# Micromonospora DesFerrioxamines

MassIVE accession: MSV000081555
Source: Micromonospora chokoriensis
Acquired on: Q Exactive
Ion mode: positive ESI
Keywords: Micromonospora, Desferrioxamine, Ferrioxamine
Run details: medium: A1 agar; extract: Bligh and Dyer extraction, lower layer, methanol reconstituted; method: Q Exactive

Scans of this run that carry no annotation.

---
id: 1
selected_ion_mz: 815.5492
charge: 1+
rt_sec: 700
peak_list:
  - [84.0808, 6]
  - [165.1026, 3]
  - [183.1129, 6]
  - [201.1234, 100]
  - [202.1270, 4]
  - [219.1340, 22]
  - [283.1288, 3]
  - [301.1394, 7]
  - [397.3064, 47]
  - [398.3096, 4]
  - [401.2396, 34]
  - [402.2421, 3]
  - [419.2505, 40]
  - [420.2536, 4]

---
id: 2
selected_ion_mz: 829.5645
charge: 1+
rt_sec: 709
peak_list:
  - [84.0808, 6]
  - [165.1023, 4]
  - [183.1129, 6]
  - [201.1233, 100]
  - [202.1268, 6]
  - [219.1339, 27]
  - [283.1288, 4]
  - [301.1394, 8]
  - [401.2395, 37]
  - [402.2433, 3]
  - [411.3219, 44]
  - [412.3253, 5]
  - [419.2503, 41]
  - [420.2539, 4]

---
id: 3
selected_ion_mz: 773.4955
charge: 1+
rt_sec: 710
peak_list:
  - [84.0808, 4]
  - [183.1128, 2]
  - [201.1233, 36]
  - [202.1269, 6]
  - [319.2335, 9]
  - [320.2367, 4]
  - [383.2899, 4]
  - [391.2550, 4]
  - [398.2414, 100]
  - [399.2450, 10]
  - [401.2398, 8]
  - [402.2421, 5]
  - [453.3680, 2]
  - [454.3722, 4]

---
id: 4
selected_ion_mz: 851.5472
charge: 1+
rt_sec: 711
peak_list:
  - [89.9664, 3]
  - [113.8677, 3]
  - [201.1238, 5]
  - [323.2054, 16]
  - [420.8679, 3]
  - [423.2222, 34]
  - [441.2328, 3]
  - [451.3144, 10]
  - [471.7799, 4]
  - [551.4149, 3]
  - [599.5449, 3]
  - [651.4307, 9]
  - [751.5315, 18]
  - [851.5457, 100]

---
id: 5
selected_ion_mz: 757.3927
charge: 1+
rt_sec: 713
peak_list:
  - [84.0808, 11]
  - [201.1233, 100]
  - [319.2336, 44]
  - [337.1588, 19]
  - [361.2438, 9]
  - [367.1696, 10]
  - [381.1854, 10]
  - [397.3064, 8]
  - [401.2394, 34]
  - [413.2120, 8]
  - [439.3532, 31]
  - [443.2238, 8]
  - [695.3546, 10]
  - [757.3918, 42]

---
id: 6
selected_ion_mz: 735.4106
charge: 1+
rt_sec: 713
peak_list:
  - [59.0493, 16]
  - [84.0807, 5]
  - [177.0882, 68]
  - [178.0918, 5]
  - [201.1235, 21]
  - [207.0989, 82]
  - [208.1026, 8]
  - [239.1246, 5]
  - [253.1412, 7]
  - [269.1354, 28]
  - [283.1512, 100]
  - [284.1543, 18]
  - [329.1933, 5]
  - [476.4962, 6]

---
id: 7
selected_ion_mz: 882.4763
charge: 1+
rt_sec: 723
peak_list:
  - [201.1237, 28]
  - [424.1533, 26]
  - [437.1509, 15]
  - [454.1524, 49]
  - [472.1622, 77]
  - [537.2253, 9]
  - [554.1663, 35]
  - [565.3173, 13]
  - [582.3418, 66]
  - [636.3538, 21]
  - [664.3494, 100]
  - [665.3537, 10]
  - [782.4628, 12]
  - [882.4734, 74]

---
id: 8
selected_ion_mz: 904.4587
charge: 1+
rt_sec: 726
peak_list:
  - [72.8785, 3]
  - [113.8689, 3]
  - [173.0491, 3]
  - [201.1234, 7]
  - [220.0374, 13]
  - [359.0341, 3]
  - [439.3426, 35]
  - [440.3433, 3]
  - [447.7745, 3]
  - [477.1418, 11]
  - [493.8360, 4]
  - [804.4372, 13]
  - [805.4463, 5]
  - [904.4576, 100]

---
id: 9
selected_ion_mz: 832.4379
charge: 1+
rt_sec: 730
peak_list:
  - [72.8751, 4]
  - [84.0808, 5]
  - [89.9700, 5]
  - [113.8690, 4]
  - [201.1232, 34]
  - [202.1274, 7]
  - [219.1343, 4]
  - [306.1276, 4]
  - [345.1879, 4]
  - [413.3297, 3]
  - [426.3444, 4]
  - [496.1575, 3]
  - [676.7009, 4]
  - [832.4362, 100]

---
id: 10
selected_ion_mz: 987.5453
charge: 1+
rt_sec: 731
peak_list:
  - [177.0884, 63]
  - [207.0990, 73]
  - [239.1251, 5]
  - [253.1408, 6]
  - [269.1357, 24]
  - [283.1513, 100]
  - [301.1616, 6]
  - [329.1933, 6]
  - [355.1545, 5]
  - [376.2597, 6]
  - [377.2140, 5]
  - [439.3911, 9]
  - [440.2771, 9]
  - [743.5599, 5]

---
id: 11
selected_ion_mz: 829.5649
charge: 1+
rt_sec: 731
peak_list:
  - [84.0807, 5]
  - [165.1024, 3]
  - [183.1129, 6]
  - [187.1077, 4]
  - [201.1233, 100]
  - [205.1181, 4]
  - [219.1339, 16]
  - [283.1291, 4]
  - [301.1387, 5]
  - [401.2394, 30]
  - [405.2343, 12]
  - [411.3217, 30]
  - [419.2501, 26]
  - [425.3375, 11]

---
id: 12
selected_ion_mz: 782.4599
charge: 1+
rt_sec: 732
peak_list:
  - [89.9704, 7]
  - [117.0515, 7]
  - [184.0735, 29]
  - [193.0332, 7]
  - [201.1233, 57]
  - [423.3227, 9]
  - [434.2676, 6]
  - [476.6766, 8]
  - [483.2516, 7]
  - [512.7201, 7]
  - [553.0881, 7]
  - [664.3488, 9]
  - [768.4241, 7]
  - [782.4600, 100]

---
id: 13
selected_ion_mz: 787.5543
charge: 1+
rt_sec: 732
peak_list:
  - [84.0808, 6]
  - [165.1024, 3]
  - [183.1131, 4]
  - [184.0732, 14]
  - [201.1234, 100]
  - [202.1269, 4]
  - [273.1447, 4]
  - [283.1290, 4]
  - [319.2339, 3]
  - [391.2552, 24]
  - [397.3059, 32]
  - [401.2393, 26]
  - [402.2423, 3]

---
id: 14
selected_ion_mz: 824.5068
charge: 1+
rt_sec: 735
peak_list:
  - [84.0806, 10]
  - [89.9687, 7]
  - [113.8679, 10]
  - [201.1233, 11]
  - [207.0988, 9]
  - [308.1844, 10]
  - [357.9073, 7]
  - [437.6730, 7]
  - [455.4766, 8]
  - [564.4255, 30]
  - [594.7392, 8]
  - [596.1107, 8]
  - [762.2595, 7]
  - [824.5074, 100]

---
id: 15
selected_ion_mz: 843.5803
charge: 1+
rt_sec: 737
peak_list:
  - [84.0808, 6]
  - [165.1022, 3]
  - [183.1129, 5]
  - [201.1233, 100]
  - [202.1268, 5]
  - [219.1339, 25]
  - [283.1288, 4]
  - [301.1393, 8]
  - [401.2395, 34]
  - [402.2418, 3]
  - [419.2502, 41]
  - [420.2540, 4]
  - [425.3376, 42]
  - [426.3409, 5]

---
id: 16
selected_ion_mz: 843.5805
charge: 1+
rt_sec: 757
peak_list:
  - [84.0808, 6]
  - [165.1023, 5]
  - [183.1128, 5]
  - [201.1233, 100]
  - [202.1267, 3]
  - [219.1340, 22]
  - [283.1297, 5]
  - [301.1387, 6]
  - [401.2394, 30]
  - [402.2419, 3]
  - [419.2504, 38]
  - [420.2529, 3]
  - [425.3376, 36]
  - [426.3413, 5]

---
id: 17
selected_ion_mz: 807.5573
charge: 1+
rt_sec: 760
peak_list:
  - [113.8676, 5]
  - [148.1962, 3]
  - [201.1231, 4]
  - [275.9336, 3]
  - [288.0370, 4]
  - [348.7997, 3]
  - [354.8923, 3]
  - [365.2148, 20]
  - [377.8792, 3]
  - [455.4760, 6]
  - [555.5472, 3]
  - [610.0677, 3]
  - [647.1390, 3]
  - [807.5557, 100]

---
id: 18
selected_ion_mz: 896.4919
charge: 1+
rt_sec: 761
peak_list:
  - [424.1542, 16]
  - [437.1489, 19]
  - [438.1317, 7]
  - [454.1510, 46]
  - [472.1621, 46]
  - [554.1667, 24]
  - [579.3330, 20]
  - [596.3591, 85]
  - [650.3691, 19]
  - [678.3647, 100]
  - [679.3659, 18]
  - [696.3729, 8]
  - [796.4745, 29]
  - [896.4918, 76]

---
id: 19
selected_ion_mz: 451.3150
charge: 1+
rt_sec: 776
peak_list:
  - [123.0891, 1]
  - [166.0473, 1]
  - [195.0866, 1]
  - [201.1231, 1]
  - [351.2973, 45]
  - [352.3008, 6]
  - [451.3142, 100]

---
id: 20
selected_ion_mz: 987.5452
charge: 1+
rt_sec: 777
peak_list:
  - [177.0883, 84]
  - [207.0988, 96]
  - [208.1023, 3]
  - [237.1092, 5]
  - [239.1249, 4]
  - [253.1406, 14]
  - [269.1355, 23]
  - [283.1512, 100]
  - [284.1551, 5]
  - [301.1615, 3]
  - [329.1923, 6]
  - [359.2039, 3]
  - [377.2140, 4]
  - [597.3203, 3]

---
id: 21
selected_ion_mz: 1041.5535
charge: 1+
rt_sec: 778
peak_list:
  - [283.1510, 3]
  - [337.1598, 4]
  - [381.1870, 8]
  - [413.2126, 4]
  - [651.3298, 55]
  - [652.3338, 3]
  - [681.3426, 7]
  - [683.3539, 22]
  - [684.3639, 3]
  - [695.3563, 11]
  - [697.3729, 3]
  - [727.3833, 23]
  - [1009.5240, 7]
  - [1041.5531, 100]

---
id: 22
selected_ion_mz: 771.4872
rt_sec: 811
peak_list:
  - [83.0885, 1]
  - [91.9278, 1]
  - [97.9622, 1]
  - [130.9028, 2]
  - [198.1043, 2]
  - [201.1235, 18]
  - [347.2281, 3]
  - [398.2429, 4]
  - [439.3531, 2]
  - [474.3513, 2]
  - [475.6799, 2]
  - [624.7080, 2]
  - [638.7285, 2]
  - [771.4860, 100]

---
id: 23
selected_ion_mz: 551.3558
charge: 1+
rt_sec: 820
peak_list:
  - [550.6281, 16]
  - [551.3555, 100]
  - [551.6311, 10]
  - [551.8317, 1]

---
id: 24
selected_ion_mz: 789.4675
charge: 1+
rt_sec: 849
peak_list:
  - [113.8691, 2]
  - [129.1248, 2]
  - [187.8969, 2]
  - [258.1237, 3]
  - [379.3714, 3]
  - [398.2416, 19]
  - [414.2150, 100]
  - [415.2206, 10]
  - [455.4789, 3]
  - [525.9387, 3]
  - [543.4952, 2]
  - [564.0234, 3]
  - [680.1880, 3]
  - [789.4655, 3]

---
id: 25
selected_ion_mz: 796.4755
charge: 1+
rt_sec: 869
peak_list:
  - [113.8683, 8]
  - [175.7950, 5]
  - [186.9168, 5]
  - [355.1425, 7]
  - [396.7355, 5]
  - [427.1264, 6]
  - [445.5227, 7]
  - [455.4753, 7]
  - [511.3307, 6]
  - [596.3584, 21]
  - [613.2228, 6]
  - [644.0431, 6]
  - [678.3625, 8]
  - [796.4770, 100]

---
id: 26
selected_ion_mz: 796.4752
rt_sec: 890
peak_list:
  - [142.0257, 14]
  - [178.2028, 16]
  - [231.9041, 16]
  - [307.9954, 17]
  - [325.7538, 17]
  - [455.4808, 22]
  - [503.1912, 17]
  - [547.0046, 20]
  - [596.3596, 22]
  - [604.6415, 18]
  - [626.8923, 18]
  - [677.4065, 19]
  - [718.7738, 19]
  - [796.4714, 100]

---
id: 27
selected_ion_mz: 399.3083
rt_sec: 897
peak_list:
  - [317.2065, 1]
  - [359.1053, 1]
  - [399.3072, 100]

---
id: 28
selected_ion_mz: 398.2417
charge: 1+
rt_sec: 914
peak_list:
  - [398.2403, 100]

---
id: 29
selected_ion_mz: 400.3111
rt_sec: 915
peak_list:
  - [311.2948, 1]
  - [359.1053, 1]
  - [400.3110, 100]

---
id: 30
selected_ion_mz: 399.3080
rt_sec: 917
peak_list:
  - [398.2417, 50]
  - [398.3420, 1]
  - [399.2450, 48]
  - [399.3077, 100]

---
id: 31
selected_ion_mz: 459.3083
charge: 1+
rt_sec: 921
peak_list:
  - [89.0595, 1]
  - [116.0705, 1]
  - [133.0858, 1]
  - [399.3292, 3]
  - [459.3081, 100]

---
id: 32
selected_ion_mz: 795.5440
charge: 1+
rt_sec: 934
peak_list:
  - [59.0824, 2]
  - [66.0715, 3]
  - [95.0856, 3]
  - [113.8692, 4]
  - [143.1705, 3]
  - [159.1942, 3]
  - [173.0284, 3]
  - [182.8594, 3]
  - [246.1444, 3]
  - [458.7173, 4]
  - [475.2192, 4]
  - [640.4518, 4]
  - [691.1775, 4]
  - [795.5437, 100]

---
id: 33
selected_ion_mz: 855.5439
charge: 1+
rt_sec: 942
peak_list:
  - [89.0598, 7]
  - [89.9679, 6]
  - [113.8670, 7]
  - [122.0993, 6]
  - [173.9282, 7]
  - [180.2099, 6]
  - [252.1009, 7]
  - [266.3139, 7]
  - [278.0884, 7]
  - [282.2881, 7]
  - [717.7731, 7]
  - [731.1686, 7]
  - [809.7288, 12]
  - [855.5447, 100]

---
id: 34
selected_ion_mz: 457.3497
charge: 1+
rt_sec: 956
peak_list:
  - [116.0705, 1]
  - [158.0811, 1]
  - [380.3151, 1]
  - [398.3259, 2]
  - [457.3499, 100]

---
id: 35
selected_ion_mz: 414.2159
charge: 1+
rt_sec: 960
peak_list:
  - [413.3239, 35]
  - [414.2151, 100]
  - [414.3267, 16]

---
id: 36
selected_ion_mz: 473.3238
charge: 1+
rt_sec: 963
peak_list:
  - [69.1027, 1]
  - [70.0624, 1]
  - [89.9704, 1]
  - [138.0737, 1]
  - [253.7431, 1]
  - [255.1518, 1]
  - [362.1866, 1]
  - [455.4654, 1]
  - [463.2525, 1]
  - [473.3204, 100]

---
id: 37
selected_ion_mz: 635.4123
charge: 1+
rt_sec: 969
peak_list:
  - [89.0596, 3]
  - [89.9655, 2]
  - [105.0528, 2]
  - [136.9294, 2]
  - [159.9888, 2]
  - [270.9515, 2]
  - [338.2315, 2]
  - [391.9210, 2]
  - [392.2050, 2]
  - [434.3326, 2]
  - [475.3131, 2]
  - [516.6093, 2]
  - [611.1906, 2]
  - [635.4127, 100]

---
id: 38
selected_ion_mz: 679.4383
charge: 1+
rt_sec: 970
peak_list:
  - [75.0661, 3]
  - [89.0597, 5]
  - [113.0007, 4]
  - [153.1260, 3]
  - [229.1109, 3]
  - [249.9113, 4]
  - [359.8386, 3]
  - [398.3813, 4]
  - [398.4090, 3]
  - [455.4621, 3]
  - [455.4899, 3]
  - [660.8439, 4]
  - [679.4382, 100]

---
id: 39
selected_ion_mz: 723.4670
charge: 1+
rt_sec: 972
peak_list:
  - [89.0596, 3]
  - [133.0856, 2]
  - [139.9568, 2]
  - [188.0708, 2]
  - [256.8909, 2]
  - [281.1503, 2]
  - [281.9725, 2]
  - [309.7748, 2]
  - [368.2933, 2]
  - [455.4691, 3]
  - [467.4033, 2]
  - [473.3646, 2]
  - [551.5840, 2]
  - [723.4626, 100]

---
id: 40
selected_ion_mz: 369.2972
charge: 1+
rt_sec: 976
peak_list:
  - [368.4241, 24]
  - [369.2966, 100]
  - [369.4275, 14]

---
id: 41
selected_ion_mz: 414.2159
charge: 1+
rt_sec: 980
peak_list:
  - [413.3237, 31]
  - [414.2145, 100]
  - [414.3259, 15]

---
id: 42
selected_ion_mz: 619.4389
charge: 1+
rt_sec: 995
peak_list:
  - [106.1105, 2]
  - [135.9902, 2]
  - [142.0187, 2]
  - [147.8095, 2]
  - [218.8061, 2]
  - [249.8819, 2]
  - [250.2534, 2]
  - [252.9846, 2]
  - [395.3272, 2]
  - [527.3773, 2]
  - [528.4619, 2]
  - [572.8423, 2]
  - [593.1772, 3]
  - [619.4392, 100]

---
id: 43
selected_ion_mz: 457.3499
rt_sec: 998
peak_list:
  - [116.0704, 2]
  - [158.0811, 1]
  - [380.3159, 1]
  - [398.3267, 4]
  - [457.3502, 100]

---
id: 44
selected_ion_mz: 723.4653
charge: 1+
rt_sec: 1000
peak_list:
  - [72.8745, 2]
  - [107.9367, 2]
  - [113.8652, 2]
  - [117.0005, 2]
  - [133.1009, 3]
  - [134.1044, 2]
  - [159.2019, 2]
  - [179.0979, 2]
  - [185.1645, 2]
  - [244.1895, 2]
  - [309.2871, 2]
  - [448.6790, 2]
  - [635.2413, 2]
  - [723.4636, 100]

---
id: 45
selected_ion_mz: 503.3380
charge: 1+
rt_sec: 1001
peak_list:
  - [53.9001, 1]
  - [66.0625, 1]
  - [72.8748, 2]
  - [89.0597, 2]
  - [89.9690, 2]
  - [109.8694, 1]
  - [305.0564, 2]
  - [332.7552, 1]
  - [342.7250, 1]
  - [385.4050, 1]
  - [459.1911, 1]
  - [503.3346, 100]

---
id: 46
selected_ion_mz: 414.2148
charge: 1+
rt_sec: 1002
peak_list:
  - [214.1803, 2]
  - [270.2426, 1]
  - [414.2156, 100]

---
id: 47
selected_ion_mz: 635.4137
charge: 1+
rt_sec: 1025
peak_list:
  - [66.8953, 1]
  - [71.0929, 1]
  - [72.9443, 1]
  - [83.1114, 1]
  - [89.0596, 2]
  - [113.8668, 1]
  - [133.0861, 2]
  - [163.8107, 1]
  - [455.4712, 2]
  - [635.4132, 100]

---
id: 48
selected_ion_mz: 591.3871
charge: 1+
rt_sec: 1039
peak_list:
  - [89.0598, 2]
  - [99.0896, 1]
  - [113.8680, 2]
  - [133.0860, 2]
  - [140.1262, 2]
  - [140.1600, 2]
  - [140.1671, 1]
  - [141.8212, 2]
  - [324.8804, 2]
  - [384.6682, 2]
  - [402.3934, 2]
  - [455.4896, 2]
  - [480.7569, 2]
  - [591.3866, 100]

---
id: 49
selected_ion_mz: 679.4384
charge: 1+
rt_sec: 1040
peak_list:
  - [89.0599, 2]
  - [106.0889, 1]
  - [132.8417, 1]
  - [133.0860, 2]
  - [133.9873, 2]
  - [192.9964, 2]
  - [193.0060, 1]
  - [203.9463, 1]
  - [374.2587, 1]
  - [490.3522, 2]
  - [579.9224, 2]
  - [605.9637, 2]
  - [642.7173, 2]
  - [679.4392, 100]

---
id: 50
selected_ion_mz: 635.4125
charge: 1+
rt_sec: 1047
peak_list:
  - [52.0611, 1]
  - [72.8760, 1]
  - [87.0656, 1]
  - [89.0597, 2]
  - [113.8684, 1]
  - [133.0861, 2]
  - [178.0932, 1]
  - [193.2255, 1]
  - [220.2019, 1]
  - [309.2788, 1]
  - [451.2858, 1]
  - [455.4807, 1]
  - [456.3022, 1]
  - [635.4130, 100]

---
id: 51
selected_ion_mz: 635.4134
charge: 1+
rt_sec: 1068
peak_list:
  - [51.0183, 1]
  - [72.8753, 2]
  - [89.9707, 1]
  - [133.0858, 1]
  - [151.1774, 1]
  - [287.3122, 2]
  - [296.0985, 2]
  - [344.2873, 2]
  - [345.3748, 2]
  - [430.4997, 2]
  - [463.2202, 2]
  - [491.8250, 2]
  - [529.3818, 2]
  - [635.4128, 100]

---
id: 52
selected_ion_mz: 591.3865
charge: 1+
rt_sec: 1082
peak_list:
  - [81.0698, 2]
  - [113.8671, 2]
  - [134.8780, 2]
  - [140.1736, 3]
  - [191.1371, 2]
  - [195.1010, 2]
  - [321.3566, 2]
  - [454.1464, 2]
  - [455.4737, 3]
  - [475.2968, 2]
  - [523.1490, 2]
  - [563.2167, 2]
  - [564.9095, 2]
  - [591.3864, 100]

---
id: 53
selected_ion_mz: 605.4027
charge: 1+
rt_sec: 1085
peak_list:
  - [89.9685, 3]
  - [113.8667, 2]
  - [142.0763, 2]
  - [169.8468, 2]
  - [180.1356, 3]
  - [185.2103, 3]
  - [297.1907, 3]
  - [306.1815, 2]
  - [427.1924, 3]
  - [455.4743, 4]
  - [579.9340, 3]
  - [605.4011, 100]

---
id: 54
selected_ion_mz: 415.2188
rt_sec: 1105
peak_list:
  - [119.0854, 1]
  - [302.1443, 2]
  - [415.2186, 100]

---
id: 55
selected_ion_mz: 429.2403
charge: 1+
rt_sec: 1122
peak_list:
  - [72.8752, 21]
  - [84.0808, 48]
  - [140.1793, 29]
  - [140.1842, 23]
  - [176.9388, 24]
  - [219.1343, 30]
  - [229.7806, 26]
  - [244.8896, 23]
  - [301.1414, 100]
  - [317.1359, 92]
  - [332.9836, 24]
  - [359.0278, 28]
  - [387.3531, 31]

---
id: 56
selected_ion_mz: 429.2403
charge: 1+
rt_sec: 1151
peak_list:
  - [52.9933, 47]
  - [56.9816, 66]
  - [57.9527, 61]
  - [60.8875, 56]
  - [61.9418, 63]
  - [72.9274, 67]
  - [99.9687, 60]
  - [104.1381, 62]
  - [113.8694, 100]
  - [151.8140, 70]
  - [157.0616, 78]
  - [185.8745, 75]
  - [226.1646, 76]
  - [300.2900, 73]

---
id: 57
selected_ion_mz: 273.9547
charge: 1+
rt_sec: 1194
peak_list:
  - [187.0279, 6]
  - [191.9409, 5]
  - [205.0747, 26]
  - [209.9136, 4]
  - [209.9513, 10]
  - [210.9509, 5]
  - [214.9172, 16]
  - [223.0855, 7]
  - [231.8993, 5]
  - [232.9281, 25]
  - [233.0345, 4]
  - [233.0695, 100]
  - [250.9385, 8]
  - [251.0801, 18]
